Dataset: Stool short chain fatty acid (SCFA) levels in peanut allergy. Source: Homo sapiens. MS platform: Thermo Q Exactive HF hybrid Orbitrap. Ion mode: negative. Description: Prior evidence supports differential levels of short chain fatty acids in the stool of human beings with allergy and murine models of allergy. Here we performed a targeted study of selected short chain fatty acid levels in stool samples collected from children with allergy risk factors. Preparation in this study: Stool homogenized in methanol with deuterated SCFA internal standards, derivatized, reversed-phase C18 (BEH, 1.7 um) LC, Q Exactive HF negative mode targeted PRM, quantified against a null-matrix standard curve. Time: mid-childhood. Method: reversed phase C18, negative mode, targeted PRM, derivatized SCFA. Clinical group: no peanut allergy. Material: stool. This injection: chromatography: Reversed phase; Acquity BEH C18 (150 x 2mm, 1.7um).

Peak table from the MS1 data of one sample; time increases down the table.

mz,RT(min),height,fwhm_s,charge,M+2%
176.8166,9.20,1.0e4,4,-,-
180.9297,9.20,8.6e3,5,-,-
366.8879,9.20,7.1e3,31,-,-
336.8564,9.20,6.3e3,31,-,-
207.8784,9.20,5.2e3,4,-,-
310.8625,9.20,4.9e3,5,-,-
413.8897,9.20,1.1e4,33,-,-
424.8188,9.20,8.4e3,12,-,-
311.1691,9.21,2.9e4,22,-,-
401.9260,9.21,1.6e4,63,-,-
233.9467,9.21,1.5e4,25,-,-
407.8726,9.21,9.0e3,30,-,-
298.1566,9.22,2.2e4,19,-,-
339.2003,9.22,1.9e4,32,-,-
448.0424,9.22,1.7e4,1,-,-
174.8866,9.22,1.7e4,60,-,-
382.0518,9.22,1.2e4,2,-,-
239.1230,9.22,1.1e4,22,-,-
221.9027,9.22,8.1e3,22,-,-
372.0228,9.22,1.4e4,2,-,-
336.1961,9.23,1.7e4,2,-,-
254.9171,9.24,2.3e4,6,-,-
370.0258,9.25,2.8e4,6,-,-
226.9178,9.25,2.2e4,17,-,-
456.0759,9.25,2.2e4,5,-,-
345.0859,9.25,2.9e4,4,-,-
159.9786,9.25,1.9e4,6,-,-
385.9394,9.25,1.8e4,3,-,-
224.9991,9.26,3.1e4,3,-,-
379.9223,9.26,2.9e4,2,-,-
388.0882,9.26,2.4e4,3,-,-
185.9156,9.26,2.2e4,8,-,-
232.9318,9.26,1.8e4,37,-,-
174.9148,9.27,2.3e4,9,-,-
229.1653,9.27,1.8e4,5,-,-
289.1540,9.28,1.9e4,2,-,-
271.9214,9.28,2.1e4,14,-,-
291.8840,9.28,2.1e4,6,-,-
215.0097,9.28,1.9e4,3,-,-
395.9091,9.28,1.9e4,15,-,-
174.9967,9.29,2.6e4,15,-,-
314.8743,9.29,1.9e4,12,-,-
178.8148,9.29,1.6e4,8,-,-
307.8909,9.29,1.6e4,13,-,-
181.0157,9.29,1.2e4,5,-,-
427.8590,9.29,1.9e4,13,-,-
197.9398,9.29,1.0e4,3,-,-
341.0453,9.30,1.8e4,7,-,-
336.1399,9.30,9.6e3,2,-,-
447.1277,9.30,2.3e4,4,-,-
209.9350,9.30,1.3e4,12,-,-
346.0468,9.30,1.3e4,2,-,-
240.9110,9.30,9.8e3,11,-,-
277.8770,9.30,8.6e3,6,-,-
176.8835,9.30,8.3e3,8,-,-
264.9095,9.30,6.1e3,11,-,-
207.9838,9.30,5.7e3,10,-,-
159.0655,9.30,8.2e3,11,-,-
299.1492,9.30,5.8e3,11,-,-
243.0104,9.30,5.6e3,4,-,-
174.8866,9.31,1.8e4,14,-,-
215.1287,9.31,1.1e4,12,-,-
173.0813,9.31,9.3e3,12,-,-
223.9019,9.31,7.1e3,10,-,-
174.0015,9.31,6.1e3,10,-,-
444.8917,9.31,5.6e3,11,-,-
160.9147,9.31,5.4e3,2,-,-
182.8961,9.31,5.4e3,3,-,-
302.8995,9.31,2.2e4,14,-,-
443.8660,9.31,2.0e4,13,-,-
436.8776,9.31,1.6e4,13,-,-
207.8365,9.31,1.4e4,11,-,-
283.9135,9.31,1.3e4,12,-,-
294.9854,9.31,1.1e4,12,-,-
447.1880,9.31,9.2e3,2,-,-
272.0812,9.31,8.8e3,2,-,-
154.9897,9.31,7.8e3,11,-,-
325.9068,9.31,7.7e3,10,-,-
193.9263,9.31,6.9e3,10,-,-
218.9701,9.31,6.3e3,4,-,-
489.8303,9.31,6.0e3,4,-,-
168.0295,9.32,1.7e4,5,-,-
217.8654,9.32,1.7e4,11,-,-
226.1529,9.32,1.2e4,7,-,-
171.0657,9.32,9.8e3,11,-,-
154.8977,9.32,7.2e3,12,-,-
309.8704,9.32,5.6e3,10,-,-
356.9244,9.32,4.8e3,4,-,-
265.8902,9.32,1.1e4,11,-,-
273.9187,9.32,1.0e4,10,-,-
411.8942,9.32,9.7e3,10,-,-
321.9042,9.32,8.7e3,11,-,-
433.0942,9.32,7.9e3,2,-,-
189.0528,9.32,5.7e3,2,-,-
204.9366,9.32,5.5e3,10,-,-
166.0139,9.32,5.1e3,11,-,-
197.0756,9.33,2.1e4,13,-,-
369.8612,9.33,9.5e3,11,-,-
339.8849,9.33,8.5e3,5,-,-
185.0813,9.33,6.4e3,10,-,-
